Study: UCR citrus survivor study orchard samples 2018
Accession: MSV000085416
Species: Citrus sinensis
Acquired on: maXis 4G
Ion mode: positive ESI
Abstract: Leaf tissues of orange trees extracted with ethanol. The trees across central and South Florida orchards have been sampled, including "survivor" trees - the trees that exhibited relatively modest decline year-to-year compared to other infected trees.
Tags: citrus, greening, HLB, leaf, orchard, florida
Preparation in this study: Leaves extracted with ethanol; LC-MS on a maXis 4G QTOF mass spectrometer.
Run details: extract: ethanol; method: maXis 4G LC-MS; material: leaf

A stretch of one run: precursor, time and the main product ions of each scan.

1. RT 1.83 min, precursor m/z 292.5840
Peak	m/z	Rel. Int.
1	146.0803	10
2	155.0829	11
3	198.0566	15
4	208.1365	11
5	213.0547	22
6	226.0369	12
7	229.0880	28
8	235.1277	12
9	251.0685	999
10	252.0708	163
11	253.0694	15
12	269.0782	249
13	270.0854	21
14	272.0682	12
15	281.0830	10
16	281.2190	12
17	290.0834	12
18	291.0613	14

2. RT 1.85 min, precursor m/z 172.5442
Peak	m/z	Rel. Int.
1	84.9591	579
2	86.9655	109
3	88.0142	227
4	89.9611	327
5	95.1327	428
6	104.0069	277
7	122.0169	243
8	122.0378	277
9	127.9832	243
10	128.0564	201
11	132.0021	537
12	135.0132	285
13	140.0711	285
14	144.9279	269
15	148.0345	176
16	149.9760	210
17	150.0148	999
18	154.1243	369
19	162.0920	311
20	164.0399	420
21	169.0268	227
22	170.0434	781

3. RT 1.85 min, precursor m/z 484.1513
Peak	m/z	Rel. Int.
1	175.0385	53
2	185.0594	27
3	189.0552	176
4	201.0609	34
5	213.0568	96
6	214.0620	59
7	217.0501	33
8	227.0749	41
9	229.0488	131
10	229.0848	380
11	231.0660	30
12	241.0826	29
13	243.1034	223
14	244.0715	42
15	245.1193	48
16	251.0693	64
17	252.0702	122
18	253.0780	66
19	259.0962	999
20	260.1032	152
21	266.0674	32
22	369.1088	59
23	370.1029	36
24	370.3791	29
25	371.1073	59
26	374.3422	29
27	379.1203	88
28	388.1242	29

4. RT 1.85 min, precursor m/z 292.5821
Peak	m/z	Rel. Int.
1	77.0953	13
2	121.0661	22
3	152.0594	13
4	174.0564	11
5	175.0415	14
6	176.9835	12
7	184.0365	16
8	189.0722	11
9	211.1168	13
10	217.0540	11
11	226.0842	15
12	233.0535	22
13	233.1864	16
14	241.0815	11
15	243.0695	14
16	250.1431	15
17	251.0686	999
18	251.1770	18
19	251.9863	10
20	252.0694	169
21	258.9579	11
22	264.0523	10
23	269.0797	285
24	271.0677	14
25	272.0734	14
26	276.0719	14
27	282.0684	11
28	290.0846	15

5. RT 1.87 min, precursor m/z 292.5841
Peak	m/z	Rel. Int.
1	98.9729	12
2	128.0643	11
3	132.9594	11
4	156.0526	11
5	169.0874	11
6	175.0393	13
7	185.0576	14
8	208.9074	13
9	211.0765	16
10	229.0856	16
11	231.1362	14
12	233.0589	12
13	241.0887	19
14	251.0685	999
15	251.1418	10
16	252.0741	138
17	265.0796	13
18	266.0743	12
19	267.0726	12
20	269.0779	211
21	270.0884	30
22	274.0826	10
23	279.0699	13
24	280.0540	11
25	281.0751	32
26	281.2388	10
27	288.0837	15
28	290.0862	22

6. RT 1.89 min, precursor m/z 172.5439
Peak	m/z	Rel. Int.
1	84.9613	554
2	115.0517	481
3	122.0200	388
4	123.0273	230
5	128.0613	568
6	131.9314	273
7	132.0066	999
8	144.9980	129
9	150.0149	625
10	152.0349	316
11	155.0818	230
12	161.0375	208
13	162.0027	216
14	169.0505	359
15	170.0399	539

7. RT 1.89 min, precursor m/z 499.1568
Peak	m/z	Rel. Int.
1	213.0561	118
2	229.0477	80
3	229.0849	184
4	243.1006	321
5	245.1200	92
6	247.1093	57
7	251.0689	191
8	252.0759	191
9	253.0798	65
10	259.0605	60
11	259.0983	999
12	260.1018	90
13	266.0735	78
14	267.0969	104
15	267.1113	96
16	268.1023	188
17	269.1030	61
18	271.0860	85
19	272.0657	87
20	279.0583	62
21	281.0699	80
22	282.2518	81
23	285.1026	78
24	292.0902	58
25	371.1069	66
26	384.1053	66
27	385.0909	144
28	394.1132	58

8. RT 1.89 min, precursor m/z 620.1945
Peak	m/z	Rel. Int.
1	177.0458	430
2	202.0786	627
3	214.0576	755
4	224.0519	697
5	245.9370	674
6	263.9738	616
7	279.1061	465
8	296.0786	941
9	305.0896	999
10	321.9846	511
11	333.0467	743
12	385.0847	848
13	392.4234	523
14	393.1219	453
15	393.2942	511
16	394.0780	476
17	395.1056	604
18	401.1075	790
19	417.1174	441
20	422.0749	500
21	442.0916	546
22	457.9807	569
23	492.0857	500
24	493.6623	441
25	496.7998	488
26	498.1339	511
27	506.1413	476
28	539.9921	488

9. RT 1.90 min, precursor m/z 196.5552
Peak	m/z	Rel. Int.
1	91.9595	56
2	111.0813	60
3	123.9833	61
4	129.0673	78
5	130.9847	100
6	133.0425	71
7	134.0176	147
8	142.0392	63
9	143.0244	151
10	151.8945	60
11	152.0297	188
12	152.0611	123
13	153.0703	73
14	155.0828	290
15	156.8549	76
16	161.0365	737
17	165.0691	104
18	170.0405	999
19	170.2092	71
20	171.0424	61
21	173.0486	76
22	179.0452	653
23	182.0511	283
24	183.0542	74
25	183.0793	69
26	191.0534	104
27	193.0567	275

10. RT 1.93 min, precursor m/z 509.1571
Peak	m/z	Rel. Int.
1	175.0439	12
2	209.0416	11
3	251.0679	613
4	252.0733	82
5	253.0773	10
6	259.0956	18
7	265.0831	219
8	266.0847	35
9	267.0990	72
10	269.0786	146
11	270.0868	16
12	271.0830	12
13	280.1299	15
14	281.0788	999
15	282.0818	147
16	283.0859	38
17	284.1059	11
18	285.0419	10
19	299.0886	242
20	300.0953	33
21	301.0988	13
22	322.1119	12
23	385.0905	17
24	394.1273	21
25	395.1178	15
26	401.1147	15

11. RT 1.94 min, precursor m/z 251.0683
Peak	m/z	Rel. Int.
1	132.9557	12
2	147.1154	28
3	152.0438	12
4	163.1110	20
5	185.0474	18
6	209.0773	20
7	217.0449	14
8	232.0138	10
9	240.0119	18
10	244.2209	15
11	251.0686	999

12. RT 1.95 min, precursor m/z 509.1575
Peak	m/z	Rel. Int.
1	86.8699	10
2	251.0682	532
3	252.0715	96
4	253.0717	14
5	265.0840	205
6	266.0859	35
7	267.1015	75
8	269.0784	113
9	270.0818	29
10	280.1291	29
11	281.0788	999
12	282.0826	136
13	283.0884	36
14	299.0894	156
15	300.0900	36
16	322.1008	19
17	392.1129	11
18	393.1258	16
19	401.1046	11

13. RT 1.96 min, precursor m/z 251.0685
Peak	m/z	Rel. Int.
1	90.9752	15
2	97.9919	17
3	146.0129	10
4	147.1835	12
5	161.0210	12
6	167.0372	11
7	175.0292	13
8	186.0903	12
9	193.0867	8
10	195.0681	10
11	205.0878	15
12	209.0612	12
13	225.0285	8
14	228.9229	10
15	232.1107	17
16	244.9548	13
17	251.0705	999

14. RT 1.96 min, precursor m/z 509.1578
Peak	m/z	Rel. Int.
1	229.0857	27
2	245.1207	16
3	251.0704	501
4	251.1245	16
5	252.0743	97
6	265.0843	151
7	266.0869	25
8	267.0988	43
9	269.0782	91
10	270.0875	12
11	280.1330	39
12	281.0802	999
13	282.0839	128
14	283.0822	26
15	284.0910	11
16	284.9659	10
17	285.1150	13
18	296.0782	15
19	299.0894	145
20	300.0098	11
21	300.0941	23
22	314.9960	12
23	322.1044	17
24	371.0950	10
25	396.1049	13
26	401.1175	23
27	402.1064	11

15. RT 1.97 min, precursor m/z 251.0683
Peak	m/z	Rel. Int.
1	83.9754	11
2	97.0647	20
3	129.9571	28
4	151.0345	16
5	166.0149	22
6	171.0473	19
7	176.0430	30
8	195.0468	15
9	195.0687	32
10	208.9422	16
11	221.0646	19
12	229.0861	17
13	239.0831	15
14	248.8923	11
15	251.0699	999

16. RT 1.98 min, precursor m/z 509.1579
Peak	m/z	Rel. Int.
1	213.0510	13
2	251.0686	565
3	252.0709	148
4	260.1156	12
5	265.0833	173
6	266.0891	35
7	267.1003	73
8	269.0786	112
9	269.1375	13
10	270.0878	11
11	280.1364	25
12	281.0792	999
13	282.0825	191
14	283.0937	27
15	299.0881	277
16	300.0922	43
17	385.0944	19
18	393.1159	18
19	394.1172	12

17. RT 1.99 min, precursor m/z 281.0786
Peak	m/z	Rel. Int.
1	115.9571	17
2	120.0454	25
3	121.1022	16
4	122.0672	27
5	176.0450	16
6	184.0842	19
7	184.9551	18
8	189.0741	21
9	198.9908	26
10	199.0083	19
11	211.0778	16
12	213.0232	16
13	224.1235	14
14	227.0105	16
15	228.0766	14
16	229.0900	37
17	230.0849	19
18	232.0586	18
19	243.0610	24
20	243.1047	18
21	266.0603	30
22	272.0137	20
23	272.0858	33
24	272.2190	18
25	277.0890	20
26	279.1213	14
27	279.1519	19
28	281.0807	999

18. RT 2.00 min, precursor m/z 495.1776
Peak	m/z	Rel. Int.
1	183.0807	18
2	190.8383	15
3	213.0601	21
4	229.0815	27
5	251.0693	428
6	252.0695	31
7	265.0393	19
8	265.0839	999
9	266.0877	171
10	267.1010	259
11	268.1038	50
12	269.0797	55
13	270.1008	10
14	280.0651	17
15	283.0927	23
16	285.1124	42
17	288.0872	14
18	333.0301	10
19	370.0800	10
20	379.1145	11
21	380.9202	10
22	404.1027	12

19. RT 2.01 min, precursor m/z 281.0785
Peak	m/z	Rel. Int.
1	86.0954	56
2	109.1004	40
3	121.0581	26
4	121.1023	21
5	135.1159	24
6	139.0017	11
7	149.1294	31
8	159.0470	19
9	188.1071	26
10	195.0534	38
11	211.9672	20
12	213.0542	26
13	217.0718	23
14	224.0244	32
15	227.0734	38
16	229.0827	20
17	231.0485	23
18	236.0891	30
19	241.0466	25
20	242.2556	18
21	258.0780	52
22	261.0802	53
23	265.2321	21
24	268.0880	23
25	272.0255	23
26	281.0788	999

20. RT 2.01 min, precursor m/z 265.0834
Peak	m/z	Rel. Int.
1	120.9717	37
2	139.0753	60
3	141.0174	71
4	159.0325	169
5	174.9978	71
6	195.0564	145
7	200.0620	103
8	205.0841	37
9	209.0513	60
10	209.0789	75
11	209.1823	40
12	211.0732	37
13	218.0678	139
14	229.1248	60
15	232.1290	70
16	241.1149	20
17	249.0520	64
18	251.8779	37
19	265.0859	999

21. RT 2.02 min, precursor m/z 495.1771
Peak	m/z	Rel. Int.
1	136.9199	12
2	160.9709	11
3	251.0684	397
4	252.0706	45
5	253.0745	12
6	254.0423	13
7	265.0837	999
8	266.0863	103
9	267.0986	377
10	268.0434	13
11	268.1003	49
12	269.0810	74
13	270.0770	14
14	285.0333	16
15	285.1080	52
16	379.1259	13
17	380.1073	23
18	393.1271	16

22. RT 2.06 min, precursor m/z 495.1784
Peak	m/z	Rel. Int.
1	197.9047	10
2	229.0803	11
3	251.0262	14
4	251.0692	382
5	252.0708	42
6	257.0621	11
7	265.0843	999
8	266.0877	145
9	267.0400	10
10	267.0998	388
11	268.1005	50
12	269.0793	44
13	270.0799	25
14	274.0806	13
15	283.0938	17
16	285.1090	76
17	286.1188	14
18	290.0762	11
19	379.1152	10
20	385.0882	15

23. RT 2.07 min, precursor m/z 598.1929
Peak	m/z	Rel. Int.
1	125.0539	240
2	160.1277	200
3	165.0736	284
4	213.0514	351
5	229.0862	573
6	241.9675	240
7	243.1738	777
8	264.0674	191
9	267.0314	320
10	268.0984	204
11	274.0910	253
12	303.2011	186
13	312.1284	182
14	327.1594	182
15	337.1075	262
16	339.0805	258
17	345.2426	999
18	369.1017	200
19	370.1016	226
20	371.1069	382
21	372.1077	186
22	373.1093	333
23	375.1609	218
24	379.0797	324
25	380.1122	253
26	390.1242	226
27	484.1607	377
28	485.1570	271

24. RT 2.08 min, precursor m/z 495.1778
Peak	m/z	Rel. Int.
1	173.0780	11
2	229.0886	19
3	251.0689	400
4	252.0719	48
5	259.0925	15
6	265.0842	999
7	266.0874	154
8	267.0991	340
9	268.0707	11
10	268.1045	73
11	269.0794	71
12	270.0769	18
13	271.0736	11
14	285.1125	38
15	385.0920	13
16	386.1013	12
17	388.1006	11

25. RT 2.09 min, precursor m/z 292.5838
Peak	m/z	Rel. Int.
1	84.9600	11
2	251.0681	999
3	252.0717	103
4	259.0945	11
5	263.2516	12
6	269.0780	137
7	270.0827	42
8	277.0705	31
9	282.0914	23
10	290.0841	26

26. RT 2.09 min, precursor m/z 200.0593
Peak	m/z	Rel. Int.
1	77.0040	313
2	98.0324	235
3	106.9918	565
4	107.9688	261
5	109.1026	321
6	110.9952	226
7	112.0060	269
8	123.0831	200
9	125.0019	261
10	126.0464	182
11	135.9482	261
12	143.0515	295
13	147.0371	339
14	147.1131	235
15	158.0057	217
16	158.0741	209
17	158.9496	261
18	165.0503	313
19	171.0385	374
20	173.0566	261
21	174.0592	278
22	176.9821	321
23	177.0694	495
24	181.0634	330
25	185.0482	999
26	186.0539	365
27	194.0501	295
28	195.0598	174

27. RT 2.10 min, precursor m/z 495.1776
Peak	m/z	Rel. Int.
1	201.0911	12
2	229.0795	16
3	251.0692	296
4	252.0735	57
5	253.0725	16
6	265.0834	999
7	266.0886	132
8	267.0378	12
9	267.0991	324
10	268.1015	64
11	269.0795	66
12	270.0817	12
13	283.0966	17
14	285.1117	29
15	384.1115	10
16	386.1122	10
17	387.1182	11

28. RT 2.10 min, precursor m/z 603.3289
Peak	m/z	Rel. Int.
1	81.0314	259
2	125.0581	191
3	126.0592	47
4	181.0645	60
5	183.0945	49
6	192.0303	52
7	203.1766	115
8	211.0800	72
9	243.1745	531
10	244.1816	43
11	245.0488	45
12	245.1825	76
13	261.1827	107
14	267.0796	40
15	269.0544	51
16	272.0760	40
17	276.0847	42
18	281.0746	232
19	345.2427	999
20	346.2428	397
21	349.1406	449
22	361.2517	44
23	371.1120	108
24	386.1129	175
25	389.1252	42
26	395.1176	48
27	396.1132	51
28	491.1443	80

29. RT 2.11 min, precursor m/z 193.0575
Peak	m/z	Rel. Int.
1	113.9859	108
2	115.0511	155
3	128.9526	75
4	129.0703	164
5	134.0216	150
6	135.0448	131
7	138.0128	174
8	141.9816	84
9	143.0240	361
10	147.0381	178
11	148.1160	155
12	150.0342	281
13	152.0301	197
14	152.9248	127
15	160.9792	52
16	161.0352	947
17	165.0509	178
18	165.0659	155
19	167.0838	131
20	170.0419	999
21	176.1138	108
22	179.0493	155
23	185.0547	56
24	187.0651	225

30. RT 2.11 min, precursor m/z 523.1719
Peak	m/z	Rel. Int.
1	125.0559	35
2	134.1090	43
3	164.1538	40
4	173.0091	43
5	203.1912	71
6	245.1156	72
7	248.9514	47
8	259.1022	45
9	265.0836	999
10	266.0836	155
11	267.0968	267
12	270.1045	43
13	272.0552	36
14	275.0709	41
15	280.1286	76
16	281.0783	611
17	282.0802	163
18	283.0930	52
19	292.0695	37
20	297.0985	38
21	299.0868	189
22	306.1165	48
23	307.1010	37
24	322.1042	41
25	330.1283	41
26	386.1063	62
27	387.1029	45
28	401.1019	48

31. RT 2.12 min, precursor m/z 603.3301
Peak	m/z	Rel. Int.
1	81.0306	241
2	125.0579	217
3	163.1502	82
4	183.0911	86
5	203.1822	67
6	213.0518	84
7	229.0910	61
8	239.0027	39
9	243.1717	365
10	244.1701	107
11	259.0885	49
12	261.1823	71
13	264.0677	62
14	267.0328	71
15	272.0616	60
16	279.1381	44
17	281.0734	146
18	283.0979	50
19	317.1762	42
20	327.1613	45
21	345.2406	999
22	346.2414	235
23	349.1438	631
24	350.1430	53
25	370.1067	43
26	386.1277	103
27	476.6614	41
28	491.1496	50

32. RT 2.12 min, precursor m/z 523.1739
Peak	m/z	Rel. Int.
1	135.0409	50
2	145.1015	35
3	203.1899	49
4	211.0197	51
5	245.1214	105
6	259.0982	74
7	265.0477	35
8	265.0830	999
9	265.2955	45
10	266.0808	141
11	267.0974	372
12	268.1013	46
13	269.1081	39
14	280.1261	56
15	281.0794	679
16	282.0852	111
17	283.0902	62
18	290.0759	41
19	293.0949	34
20	296.0742	35
21	299.0932	110
22	316.1092	49
23	329.0633	36
24	332.9627	44
25	387.1088	40
26	405.1177	36
27	411.1519	42
28	507.4939	49

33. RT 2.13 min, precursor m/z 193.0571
Peak	m/z	Rel. Int.
1	105.0775	161
2	120.0199	133
3	128.9475	81
4	133.0658	165
5	134.0204	52
6	135.0422	407
7	135.0788	89
8	137.0300	173
9	143.0240	101
10	143.0555	149
11	148.9749	101
12	152.0673	149
13	152.9635	133
14	155.0819	129
15	161.0356	999
16	162.0440	214
17	167.0564	105
18	167.0857	145
19	170.0410	604
20	172.0860	97
21	176.0754	137
22	179.0435	161
23	182.0474	181
24	186.8481	89
25	187.0377	165
26	187.0600	173
27	191.0164	113
28	193.0541	354

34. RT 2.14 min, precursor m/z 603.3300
Peak	m/z	Rel. Int.
1	81.0310	153
2	107.0853	28
3	125.0574	155
4	135.1174	46
5	161.1324	38
6	183.1006	53
7	213.0510	46
8	215.0703	31
9	243.1723	197
10	244.1737	36
11	246.1241	39
12	255.0567	35
13	264.0662	28
14	272.0685	31
15	281.0807	119
16	327.1605	44
17	341.0392	29
18	345.2408	999
19	346.2424	193
20	349.1427	366
21	359.1015	33
22	362.1019	40
23	371.1053	33
24	386.1074	78
25	486.9702	29
26	491.1494	57
27	492.1302	44
28	493.1537	33

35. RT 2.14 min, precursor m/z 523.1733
Peak	m/z	Rel. Int.
1	135.1190	35
2	147.1157	45
3	163.1487	45
4	198.1210	28
5	211.7737	28
6	229.0793	45
7	245.1186	105
8	258.0778	27
9	259.0966	24
10	265.0839	999
11	266.0878	271
12	267.1006	241
13	275.0715	33
14	281.0791	663
15	281.2584	27
16	282.0803	33
17	285.1128	57
18	287.0727	30
19	293.2822	28
20	299.0934	65
21	303.0514	48
22	315.1057	26
23	336.1127	28
24	370.1230	27
25	386.1096	25
26	397.6533	25
27	401.1304	43
28	521.1417	31

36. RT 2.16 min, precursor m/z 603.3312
Peak	m/z	Rel. Int.
1	81.0307	275
2	121.1058	44
3	125.0577	254
4	183.1043	57
5	213.0579	55
6	229.0824	47
7	243.1726	307
8	244.1768	44
9	256.0439	45
10	272.0792	57
11	281.0768	181
12	299.0912	45
13	321.0718	37
14	339.0051	40
15	343.2261	45
16	345.2404	999
17	346.2456	197
18	349.1432	462
19	350.1487	78
20	361.2425	53
21	366.0298	40
22	379.1153	53
23	387.1209	45
24	395.1162	39
25	484.1553	57
26	491.1472	48
27	491.6547	39
28	492.1484	54

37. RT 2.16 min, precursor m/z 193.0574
Peak	m/z	Rel. Int.
1	106.0239	207
2	111.0412	201
3	115.0302	213
4	120.0297	280
5	128.0582	165
6	133.0270	250
7	133.0428	329
8	133.0691	152
9	133.0863	189
10	134.0201	414
11	135.0428	554
12	143.0251	171
13	144.0870	231
14	147.0426	219
15	152.0290	475
16	153.0681	152
17	154.0265	231
18	161.0358	676
19	162.0358	250
20	168.9796	171
21	170.0414	999
22	172.0302	280
23	178.0555	548
24	179.0488	207
25	185.0606	262
26	186.0302	225
27	188.0415	219
28	190.0659	323

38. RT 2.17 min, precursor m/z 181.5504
Peak	m/z	Rel. Int.
1	84.9565	171
2	96.9387	221
3	97.9710	166
4	105.9523	216
5	110.0542	166
6	111.0454	166
7	113.9626	286
8	128.9547	186
9	130.9644	176
10	132.9463	186
11	134.0194	226
12	141.0265	186
13	141.9604	999
14	143.0241	176
15	150.0316	648
16	155.0881	176
17	159.0373	974
18	159.9695	819
19	161.0396	537
20	162.0907	201
21	166.0868	246
22	168.0446	622
23	169.0486	206
24	170.0428	171
25	176.9823	181
26	177.0224	246
27	177.0500	542
28	179.0499	171

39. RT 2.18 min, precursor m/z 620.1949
Peak	m/z	Rel. Int.
1	81.0662	486
2	145.0013	387
3	177.1103	351
4	183.0824	441
5	243.0668	360
6	272.0673	531
7	279.0760	351
8	281.0793	405
9	287.0737	513
10	290.0889	423
11	292.1755	396
12	305.0936	324
13	346.1361	342
14	361.1106	423
15	361.2350	756
16	362.2044	342
17	379.1162	369
18	379.1416	324
19	380.9684	342
20	381.2649	324
21	386.1211	765
22	392.0784	396
23	393.1353	378
24	395.1140	999
25	401.1187	693
26	410.1303	567
27	504.8667	333
28	505.1631	351

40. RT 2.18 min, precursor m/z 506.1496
Peak	m/z	Rel. Int.
1	197.0639	25
2	217.0520	32
3	227.0735	16
4	229.0499	42
5	229.0873	186
6	237.0277	15
7	243.0995	25
8	244.1036	17
9	245.1176	45
10	248.7995	17
11	251.0693	645
12	252.0699	65
13	259.0964	361
14	260.1036	73
15	261.1077	19
16	265.0829	283
17	266.0883	67
18	267.0954	19
19	269.0771	111
20	280.1263	17
21	281.0787	999
22	281.3180	19
23	282.0808	128
24	296.0840	28
25	299.0892	178
26	315.0486	17
27	375.8564	25
28	401.1254	17

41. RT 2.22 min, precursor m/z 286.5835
Peak	m/z	Rel. Int.
1	110.0188	94
2	115.9585	75
3	155.0835	177
4	161.0329	94
5	165.0683	73
6	165.0989	85
7	187.0417	123
8	196.0530	65
9	207.0963	97
10	209.0277	87
11	211.0714	73
12	214.0534	106
13	217.0791	68
14	218.8819	82
15	227.1007	111
16	228.0780	80
17	229.0867	999
18	257.0671	174
19	259.0429	109
20	265.0366	87
21	266.0732	588
22	270.0018	80
23	272.0154	70
24	274.0822	94
25	275.0771	687
26	283.0898	218
27	284.0787	102
28	285.0413	133

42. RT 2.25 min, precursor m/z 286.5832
Peak	m/z	Rel. Int.
1	101.0645	96
2	128.0575	104
3	133.0399	113
4	133.0652	133
5	139.0065	79
6	155.0853	166
7	164.0280	85
8	166.0820	96
9	173.0595	104
10	175.0479	138
11	185.0574	130
12	205.9949	93
13	211.0712	96
14	213.0484	186
15	214.0676	73
16	216.0242	119
17	229.0846	999
18	236.0536	85
19	243.1043	124
20	257.0653	99
21	265.0391	110
22	266.0692	406
23	274.0844	104
24	275.0778	968
25	276.0699	73
26	278.0741	90
27	283.0877	257
28	284.0702	99

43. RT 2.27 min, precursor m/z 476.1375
Peak	m/z	Rel. Int.
1	175.0393	22
2	187.0506	11
3	195.0822	11
4	201.0574	13
5	211.0756	10
6	214.0624	23
7	229.0851	322
8	230.0893	65
9	245.1160	115
10	246.1215	16
11	251.0686	999
12	252.0687	94
13	266.0729	36
14	269.0794	203
15	270.0812	29
16	275.0728	12
17	362.0935	22
18	371.1017	56
19	380.1087	33

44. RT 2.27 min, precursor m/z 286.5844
Peak	m/z	Rel. Int.
1	95.0853	212
2	107.0501	141
3	114.9894	121
4	128.0610	177
5	165.0718	156
6	170.0380	177
7	176.0436	141
8	177.0554	187
9	202.0854	116
10	213.0643	151
11	215.0674	202
12	218.9952	131
13	228.0645	131
14	229.0876	848
15	230.0923	449
16	247.0789	136
17	248.0605	212
18	253.9497	101
19	257.0184	101
20	257.0511	187
21	265.0457	207
22	266.0704	691
23	269.1911	131
24	271.1587	161
25	275.0765	999
26	275.1412	106
27	276.9375	156
28	285.0435	272

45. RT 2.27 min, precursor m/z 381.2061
Peak	m/z	Rel. Int.
1	152.0305	68
2	152.0813	82
3	163.0390	74
4	177.0263	86
5	187.0387	211
6	187.0785	164
7	211.0795	108
8	221.0285	131
9	229.0880	166
10	246.0936	111
11	248.0581	78
12	250.0662	86
13	253.0170	170
14	257.0651	358
15	259.0453	72
16	263.1035	100
17	267.0288	84
18	271.1001	215
19	275.0737	604
20	283.0921	76
21	285.0399	70
22	289.0647	76
23	313.1454	999
24	314.1457	291
25	321.1389	70
26	362.1035	151
27	371.1034	575
28	381.2075	256

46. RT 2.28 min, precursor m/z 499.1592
Peak	m/z	Rel. Int.
1	175.1088	50
2	183.0827	47
3	190.0333	55
4	201.0526	59
5	229.0894	93
6	243.1024	315
7	245.1225	79
8	251.0252	47
9	251.0715	151
10	252.0701	101
11	256.0667	59
12	259.0964	999
13	260.0999	52
14	267.1028	187
15	268.1103	128
16	269.0757	71
17	269.1005	106
18	270.0889	52
19	273.0522	53
20	280.0822	55
21	281.0761	61
22	371.1091	73
23	384.1135	108
24	385.1103	50
25	386.1022	138
26	387.1169	72
27	393.1208	108
28	394.1123	68

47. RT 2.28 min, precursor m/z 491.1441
Peak	m/z	Rel. Int.
1	189.0559	41
2	201.0536	16
3	214.0573	16
4	229.0863	107
5	230.0885	38
6	231.0599	17
7	231.1010	16
8	243.1022	25
9	244.1059	20
10	245.0794	19
11	245.1183	106
12	246.1207	22
13	251.0693	315
14	259.0975	131
15	260.0994	99
16	261.1015	30
17	261.1821	29
18	265.0843	999
19	266.0870	172
20	267.0987	198
21	269.0796	60
22	276.0816	18
23	281.0702	19
24	283.0897	17
25	285.1143	28
26	378.0914	19
27	380.1114	19
28	386.1101	85

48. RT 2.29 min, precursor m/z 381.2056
Peak	m/z	Rel. Int.
1	80.9478	129
2	147.0438	92
3	152.0360	104
4	159.0803	87
5	164.9160	87
6	172.0573	87
7	195.9142	104
8	197.0794	126
9	209.0224	87
10	211.0710	89
11	216.0510	87
12	218.0377	92
13	225.0261	89
14	229.0867	272
15	256.1814	99
16	257.0786	193
17	271.0958	143
18	275.0817	336
19	276.0906	143
20	285.0398	99
21	295.1293	94
22	303.0573	99
23	313.1413	999
24	360.1439	99
25	361.0600	96
26	362.0971	173
27	371.1031	613
28	372.1123	99

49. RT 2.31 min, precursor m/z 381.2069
Peak	m/z	Rel. Int.
1	81.0708	49
2	138.0503	49
3	187.0371	87
4	211.0875	111
5	213.0510	64
6	224.0247	49
7	229.0845	173
8	257.0721	114
9	258.0721	97
10	266.0716	196
11	266.9803	53
12	267.0603	54
13	271.0936	119
14	272.1044	129
15	275.0871	80
16	285.0387	67
17	288.0745	74
18	294.0921	70
19	303.0479	60
20	313.0571	70
21	313.1444	999
22	314.1494	79
23	348.8748	50
24	351.0648	51
25	371.1039	369
26	372.1058	196
27	379.1188	86
28	381.2014	90

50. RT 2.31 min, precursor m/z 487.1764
Peak	m/z	Rel. Int.
1	187.0426	24
2	189.0535	94
3	201.0532	31
4	205.0535	62
5	212.0833	24
6	213.0573	36
7	217.0506	68
8	227.0715	35
9	229.0494	82
10	229.0862	401
11	230.0495	26
12	230.0841	28
13	243.0987	172
14	244.1059	41
15	245.1192	91
16	259.0971	999
17	260.0995	217
18	266.0723	38
19	370.0888	22
20	372.1236	31
21	373.1154	25
22	379.1135	41
23	380.1328	40
24	386.0057	22
25	386.1228	24
26	391.1279	29
27	395.1100	27
28	485.2055	28

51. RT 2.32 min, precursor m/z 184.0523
Peak	m/z	Rel. Int.
1	77.0377	124
2	97.9683	385
3	100.9445	102
4	113.9601	152
5	115.9477	109
6	116.9725	115
7	120.0239	115
8	124.0827	109
9	125.0911	124
10	140.0464	146
11	141.9583	475
12	142.0239	155
13	143.0268	136
14	152.0308	313
15	155.0842	149
16	156.1359	174
17	157.0658	105
18	159.9696	803
19	160.0155	109
20	161.0347	844
21	162.0099	115
22	163.1169	133
23	170.0412	586
24	173.0481	577
25	177.0514	109
26	177.9766	217
27	179.0473	341
28	182.0521	999
